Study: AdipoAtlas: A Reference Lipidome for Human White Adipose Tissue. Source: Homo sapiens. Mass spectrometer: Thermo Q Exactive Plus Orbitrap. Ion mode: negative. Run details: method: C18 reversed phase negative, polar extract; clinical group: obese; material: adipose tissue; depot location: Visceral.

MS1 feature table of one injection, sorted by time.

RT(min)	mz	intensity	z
8.18	134.865	1.0e6	-
8.20	416.302	6.9e4	1
8.22	502.427	5.9e4	-
8.25	437.212	5.6e4	-
8.25	465.207	5.4e4	-
8.25	485.201	5.1e4	1
8.26	299.259	7.6e4	1
8.26	371.220	2.0e5	1
8.26	439.208	1.1e5	1
8.26	569.166	8.4e4	1
8.26	637.153	8.2e4	-
8.26	507.195	5.3e4	-
8.26	575.183	4.1e4	-
8.27	433.191	1.3e5	1
8.28	501.178	1.1e5	-
8.28	432.161	6.2e4	-
8.29	305.240	6.8e4	-
8.30	705.141	4.1e4	-
8.39	310.931	7.0e5	-
8.39	154.919	5.5e4	-
8.39	510.881	8.0e4	-
8.39	598.855	5.2e4	-
8.40	504.864	9.9e4	-
8.43	436.877	1.1e5	-
8.43	650.868	8.5e4	-
8.44	242.943	1.3e6	-
8.44	178.978	6.6e5	-
8.44	514.893	3.4e5	-
8.44	294.953	2.3e5	-
8.44	440.889	2.1e5	-
8.44	582.881	1.8e5	-
8.44	520.910	1.8e5	1
8.44	576.864	1.1e5	-
8.44	588.898	1.0e5	-
8.44	644.851	6.9e4	-
8.44	572.852	6.4e4	-
8.44	578.869	5.4e4	-
8.44	402.885	4.4e4	-
8.44	718.856	4.4e4	-
8.45	288.937	1.1e5	1
8.45	297.243	7.7e4	-
8.45	327.921	4.6e4	-
8.45	656.885	4.1e4	-
8.45	134.865	9.7e5	-
8.46	352.912	5.2e4	-
8.46	438.874	4.1e4	-
8.47	430.928	7.7e4	-
8.49	419.257	5.9e4	1
8.55	158.975	1.1e6	-
8.56	134.865	1.1e6	-
8.57	329.249	4.0e5	1
8.57	613.153	1.2e5	-
8.57	415.208	6.9e4	-
8.58	393.213	5.0e4	-
8.59	279.233	8.6e5	1
8.59	409.191	1.3e5	1
8.59	347.220	7.4e4	-
8.59	483.195	3.9e4	-
8.59	427.163	3.8e4	-
8.60	158.975	1.2e6	-
8.60	134.865	1.1e6	-
8.61	477.178	1.3e5	1
8.61	408.161	1.2e5	-
8.61	597.176	4.6e4	1
8.61	379.158	4.0e4	-
8.61	455.317	3.8e4	1
8.62	568.362	8.4e5	1
8.62	349.242	1.5e5	1
8.62	545.166	1.1e5	1
8.62	461.201	8.2e4	1
8.62	413.213	7.9e4	-
8.62	441.207	5.8e4	-
8.62	681.141	5.4e4	-
8.63	636.350	1.2e5	1
8.63	704.337	5.4e4	1
8.63	607.137	4.0e4	-
8.64	294.953	1.4e5	-
8.64	749.128	4.3e4	-
8.69	419.180	1.2e5	1
8.70	480.309	1.4e5	1
8.70	504.442	5.6e4	-
8.71	134.865	9.6e5	-
8.76	739.443	6.5e4	1
8.78	396.218	6.7e5	1
8.82	134.865	1.0e6	-
8.84	391.262	4.4e4	-
8.93	134.865	1.0e6	-
8.96	249.964	6.6e4	-
9.03	288.937	1.2e5	-
9.04	396.891	7.2e4	-
9.05	134.865	1.0e6	-
9.06	256.955	9.4e4	-
9.07	298.887	4.7e4	-
9.08	134.865	9.8e5	-
9.09	243.953	5.3e4	-
9.09	464.351	3.8e4	-
9.10	172.958	4.6e4	-
9.11	474.380	1.2e5	-
9.11	516.442	1.1e5	1
9.11	379.922	7.3e4	-
9.12	329.249	1.7e5	1
9.15	419.180	5.6e4	-
9.16	376.903	5.6e4	-
9.16	121.944	3.8e4	-
9.21	539.102	6.5e4	-
9.21	299.259	4.9e4	-
9.22	166.924	9.9e4	-
9.22	305.249	8.7e4	1
9.22	541.099	4.6e4	-
9.24	509.190	7.2e4	1
9.26	402.885	5.2e4	-
9.27	443.210	1.0e5	-
9.28	604.872	5.0e4	-
9.29	560.886	5.6e4	-
9.29	463.896	3.9e4	-
9.30	304.914	2.4e5	-
9.30	243.947	7.0e4	-
9.30	311.934	6.4e4	-
9.31	508.876	1.9e5	-
9.31	492.899	6.9e4	-
9.31	594.854	3.8e4	-
9.32	646.857	4.0e4	-
9.33	566.903	4.9e4	-
9.34	134.865	1.1e6	-
9.34	520.849	6.9e4	1
9.34	666.842	4.7e4	-
9.35	417.333	5.8e5	1
9.35	650.868	1.5e5	-
9.35	718.856	7.1e4	-
9.35	198.923	3.9e4	-
9.36	470.366	8.7e4	1
9.36	302.899	5.7e4	-
9.37	418.327	7.1e5	-
9.37	173.926	7.2e4	-
9.37	242.176	4.9e4	-
9.37	780.826	3.8e4	-
9.38	310.931	8.2e5	-
9.38	372.901	1.6e5	-
9.38	644.851	1.2e5	-
9.38	443.349	8.6e4	1
9.38	342.309	7.3e4	-
9.38	356.924	6.6e4	-
9.38	469.913	4.3e4	-
9.39	333.898	4.0e4	-
9.41	341.306	3.1e5	-
9.41	288.936	1.2e5	-
9.41	712.839	5.7e4	-
9.41	409.294	4.9e4	-
9.41	134.865	1.1e6	-
9.41	405.268	1.2e5	1
9.42	536.884	6.6e4	-
9.44	333.938	7.5e4	-
9.46	446.906	5.1e5	1
9.46	436.877	1.3e5	-
9.47	576.864	1.5e5	1
9.47	530.867	7.7e4	-
9.47	228.963	7.3e4	-
9.47	656.885	6.7e4	-
9.47	265.951	5.2e4	-
9.47	506.861	4.8e4	-
9.47	401.925	4.8e4	-
9.47	628.873	4.6e4	-
9.47	598.855	7.0e4	-
9.49	395.908	6.3e4	-
9.50	464.315	1.2e5	-
9.50	566.834	3.8e4	-
9.52	512.878	4.0e4	-
9.53	430.928	8.7e4	-
9.54	374.906	1.6e5	-
9.54	424.912	8.4e4	-
9.54	430.860	3.9e4	-
9.54	134.865	1.1e6	-
9.54	296.890	6.6e4	-
9.55	227.967	6.2e4	-
9.56	148.950	6.6e4	-
9.56	259.934	6.3e4	-
9.57	226.966	4.5e5	1
9.58	102.957	3.9e5	-
9.58	370.887	7.2e4	-
9.58	364.878	4.3e4	-
9.59	294.953	2.6e5	-
9.59	364.938	5.5e4	-
9.59	498.847	4.5e4	-
9.59	385.939	4.5e4	-
9.60	582.881	2.8e5	-
9.60	451.343	2.1e5	1
9.60	588.898	1.5e5	-
9.60	504.864	1.2e5	-
9.60	572.852	9.5e4	-
9.60	578.869	6.9e4	-
9.60	216.937	6.6e4	-
9.60	444.891	4.8e4	-
9.60	228.903	4.6e4	-
9.60	786.843	4.0e4	-
9.60	514.893	4.0e5	-
9.60	520.910	2.4e5	-
9.60	440.889	2.3e5	-
9.60	442.894	1.3e5	-
9.60	588.837	5.0e4	-
9.60	438.874	4.9e4	-
